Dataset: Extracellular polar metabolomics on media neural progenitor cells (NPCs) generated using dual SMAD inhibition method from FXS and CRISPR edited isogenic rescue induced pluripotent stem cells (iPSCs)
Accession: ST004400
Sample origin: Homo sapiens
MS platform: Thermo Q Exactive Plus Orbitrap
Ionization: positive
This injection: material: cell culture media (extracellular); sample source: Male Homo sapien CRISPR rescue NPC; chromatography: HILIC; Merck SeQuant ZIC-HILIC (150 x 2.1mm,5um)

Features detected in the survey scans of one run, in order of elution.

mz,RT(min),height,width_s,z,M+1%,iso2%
174.160,10.32,5.9e4,26,-,-,-
175.108,10.32,5.0e4,11,-,-,-
196.144,10.32,4.8e4,27,-,-,-
236.139,10.32,4.6e4,39,-,-,-
178.035,10.32,4.1e4,13,-,-,-
201.123,10.34,2.9e5,6,-,-,-
295.093,10.34,2.7e5,13,-,-,-
90.055,10.34,2.5e5,6,-,-,-
138.066,10.34,1.7e5,6,-,-,-
464.128,10.34,1.3e5,11,-,-,-
118.082,10.34,1.1e5,26,-,-,-
105.099,10.34,1.0e5,30,-,-,-
215.102,10.34,9.2e4,23,-,-,-
167.093,10.34,5.9e4,22,-,-,-
127.039,10.34,5.2e4,23,-,-,-
71.069,10.34,5.2e4,19,-,-,-
184.144,10.34,5.1e4,30,-,-,-
209.128,10.34,4.8e4,16,-,-,-
237.163,10.34,4.8e4,13,-,-,-
326.228,10.34,4.7e4,11,-,-,-
130.134,10.34,4.0e4,13,-,-,-
375.937,10.37,7.5e4,73,-,-,-
311.944,10.37,6.8e4,40,-,-,-
201.984,10.39,1.3e5,13,-,-,-
105.106,10.39,8.0e4,9,-,-,-
163.144,10.39,4.7e4,27,-,-,-
168.138,10.39,4.7e4,19,-,-,-
200.139,10.39,3.8e4,14,-,-,-
134.117,10.41,1.0e5,37,-,-,-
122.006,10.41,6.8e4,85,-,-,-
171.076,10.41,6.3e4,174,-,-,-
157.028,10.41,5.9e4,9,-,-,-
148.087,10.41,5.1e4,92,-,-,-
97.992,10.44,5.1e5,294,-,-,-
180.138,10.44,7.4e4,55,-,-,-
182.081,10.44,6.1e4,159,-,-,-
150.112,10.44,6.0e4,166,-,-,-
128.107,10.44,4.7e4,40,-,-,-
88.079,10.46,1.0e5,27,-,-,-
351.937,10.46,4.5e4,32,-,-,-
126.066,10.49,5.8e4,60,-,-,-
256.983,10.49,5.0e4,22,-,-,-
220.925,10.51,9.5e4,65,-,-,-
174.102,10.51,7.0e4,78,-,-,-
96.958,10.51,5.2e4,19,-,-,-
103.123,10.51,4.6e4,26,-,-,-
155.982,10.51,3.9e4,20,-,-,-
263.096,10.53,8.4e4,33,-,-,-
208.108,10.53,5.6e4,66,-,-,-
255.155,10.53,4.9e4,14,-,-,-
218.984,10.53,4.9e4,26,-,-,-
213.171,10.53,4.5e4,19,-,-,-
133.133,10.56,4.8e4,13,-,-,-
172.169,10.56,3.6e4,9,-,-,-
188.176,10.58,1.5e5,35,-,-,-
88.073,10.58,1.0e5,37,-,-,-
282.202,10.58,1.0e5,22,-,-,-
140.126,10.58,6.0e4,172,-,-,-
168.102,10.58,3.9e4,61,-,-,-
257.005,10.61,1.4e5,30,-,-,-
278.987,10.61,7.1e4,30,-,-,-
221.017,10.61,4.8e4,10,-,-,-
356.964,10.61,4.3e4,10,-,-,-
298.197,10.63,8.9e4,44,-,-,-
278.903,10.63,6.9e4,37,-,-,-
300.969,10.63,6.5e4,14,-,-,-
383.217,10.63,5.2e4,63,-,-,-
197.017,10.63,4.5e4,33,-,-,-
312.212,10.65,7.5e4,24,-,-,-
313.175,10.65,4.6e4,42,-,-,-
162.112,10.68,4.7e5,87,-,-,-
230.149,10.68,1.8e5,121,-,-,-
150.102,10.68,8.0e4,82,-,-,-
365.105,10.68,6.8e4,27,-,-,-
158.117,10.68,6.7e4,50,-,-,-
168.149,10.68,6.2e4,20,-,-,-
223.107,10.68,5.1e4,19,-,-,-
188.139,10.68,4.4e4,20,-,-,-
120.091,10.70,6.8e4,98,-,-,-
184.108,10.70,5.8e4,131,-,-,-
176.139,10.70,5.5e4,24,-,-,-
117.139,10.70,5.1e4,26,-,-,-
117.066,10.70,4.9e4,43,-,-,-
200.092,10.70,3.8e4,16,-,-,-
101.116,10.70,3.6e4,24,-,-,-
212.118,10.73,3.8e4,7,-,-,-
168.113,10.75,7.7e4,118,-,-,-
143.118,10.75,7.4e4,121,-,-,-
222.123,10.75,6.2e4,81,-,-,-
215.102,10.75,6.0e4,62,-,-,-
105.074,10.75,5.4e4,104,-,-,-
116.090,10.75,4.6e4,29,-,-,-
613.159,10.75,4.4e4,9,-,-,-
207.017,10.75,4.1e4,22,-,-,-
172.169,10.75,3.9e4,7,-,-,-
161.071,10.75,3.6e4,16,-,-,-
127.058,10.77,7.8e4,138,-,-,-
194.092,10.77,7.0e4,143,-,-,-
309.129,10.77,5.9e4,14,-,-,-
133.101,10.77,5.1e4,27,-,-,-
253.147,10.77,4.2e4,17,-,-,-
89.060,10.80,4.8e4,22,-,-,-
97.040,10.80,4.5e4,32,-,-,-
148.080,10.80,3.5e4,13,-,-,-
262.887,10.82,1.2e5,17,-,-,-
212.104,10.82,7.6e4,13,-,-,-
297.897,10.82,6.7e4,14,-,-,-
285.963,10.82,4.6e4,10,-,-,-
132.089,10.82,4.1e4,20,-,-,-
198.112,10.82,4.1e4,16,-,-,-
308.090,10.82,3.8e4,10,-,-,-
222.116,10.85,1.4e5,17,-,-,-
118.082,10.85,1.2e5,53,-,-,-
211.107,10.85,9.9e4,111,-,-,-
166.014,10.85,8.0e4,13,-,-,-
212.084,10.85,7.1e4,17,-,-,-
297.159,10.85,4.2e4,12,-,-,-
150.055,10.85,4.1e4,14,-,-,-
118.092,10.85,3.9e4,24,-,-,-
189.090,10.85,3.5e4,7,-,-,-
194.084,10.87,2.6e5,23,-,-,-
202.997,10.87,1.4e5,20,-,-,-
218.974,10.87,1.4e5,20,-,-,-
214.099,10.87,1.1e5,19,-,-,-
292.941,10.87,7.7e4,13,-,-,-
198.079,10.87,6.9e4,17,-,-,-
129.055,10.87,5.8e4,111,-,-,-
263.081,10.87,4.4e4,14,-,-,-
126.077,10.87,4.2e4,10,-,-,-
276.964,10.87,3.7e4,9,-,-,-
236.985,10.87,3.7e4,10,-,-,-
195.106,10.89,2.2e5,20,-,-,-
220.915,10.89,8.4e4,16,-,-,-
213.094,10.89,5.9e4,22,-,-,-
210.133,10.89,4.1e4,20,-,-,-
148.060,10.89,3.8e4,24,-,-,-
365.206,10.89,3.6e4,9,-,-,-
115.050,10.89,3.4e4,13,-,-,-
183.965,10.92,5.3e4,16,-,-,-
284.196,10.94,2.0e5,20,1,18,-
244.023,10.94,8.4e4,19,-,-,-
142.938,10.97,2.2e5,22,-,-,-
260.001,10.97,8.7e4,19,-,-,-
209.092,10.97,7.4e4,123,-,-,-
240.956,10.97,6.6e4,22,-,-,-
248.112,10.97,5.5e4,13,-,-,-
112.039,10.97,4.8e4,36,-,-,-
400.243,10.97,4.0e4,19,-,-,-
186.112,10.97,3.6e4,10,-,-,-
206.102,10.97,3.4e4,12,-,-,-
118.091,10.99,1.2e5,153,-,-,-
224.979,10.99,7.3e4,23,-,-,-
122.086,10.99,5.4e4,22,-,-,-
215.157,10.99,4.2e4,13,-,-,-
115.095,10.99,4.1e4,20,-,-,-
174.112,10.99,3.8e4,13,-,-,-
196.107,10.99,3.6e4,13,-,-,-
172.133,10.99,3.6e4,10,-,-,-
165.102,11.01,3.8e5,46,-,-,-
250.093,11.01,3.3e5,39,-,-,-
164.920,11.01,1.3e5,12,-,-,-
316.190,11.01,6.3e4,9,-,-,-
173.201,11.01,4.4e4,25,-,-,-
237.123,11.01,3.9e4,13,-,-,-
296.045,11.01,3.5e4,19,-,-,-
200.058,11.01,3.5e4,13,-,-,-
205.086,11.01,3.4e4,14,-,-,-
164.128,11.04,2.2e5,25,-,-,-
165.113,11.04,8.7e4,137,-,-,-
178.106,11.04,5.0e4,27,-,-,-
343.200,11.04,3.2e4,6,-,-,-
71.061,11.06,5.0e4,39,-,-,-
168.138,11.06,4.9e4,45,-,-,-
240.142,11.06,4.3e4,30,-,-,-
167.093,11.06,4.1e4,27,-,-,-
130.106,11.06,3.3e4,13,-,-,-
152.107,11.06,3.2e4,10,-,-,-
157.028,11.09,4.5e4,33,-,-,-
213.123,11.11,3.7e5,91,-,-,-
278.903,11.11,5.7e4,80,-,-,-
140.021,11.11,4.4e4,38,-,-,-
249.101,11.11,3.8e4,7,-,-,-
150.095,11.11,3.6e4,9,-,-,-
201.160,11.11,3.5e4,12,-,-,-
168.149,11.11,3.4e4,14,-,-,-
182.129,11.13,1.5e5,85,-,-,-
89.060,11.13,5.6e4,82,-,-,-
251.096,11.16,1.2e5,27,-,-,-
191.081,11.16,1.0e5,104,-,-,-
213.142,11.16,4.4e4,13,-,-,-
107.107,11.16,4.0e4,16,-,-,-
180.113,11.18,7.7e4,105,-,-,-
105.066,11.18,3.7e4,13,-,-,-
175.144,11.21,2.3e5,6,-,-,-
117.066,11.21,4.7e4,7,-,-,-
207.017,11.21,4.0e4,82,-,-,-
175.086,11.23,9.0e4,30,-,-,-
278.995,11.23,5.9e4,65,-,-,-
192.138,11.23,5.0e4,116,-,-,-
147.168,11.23,4.5e4,20,-,-,-
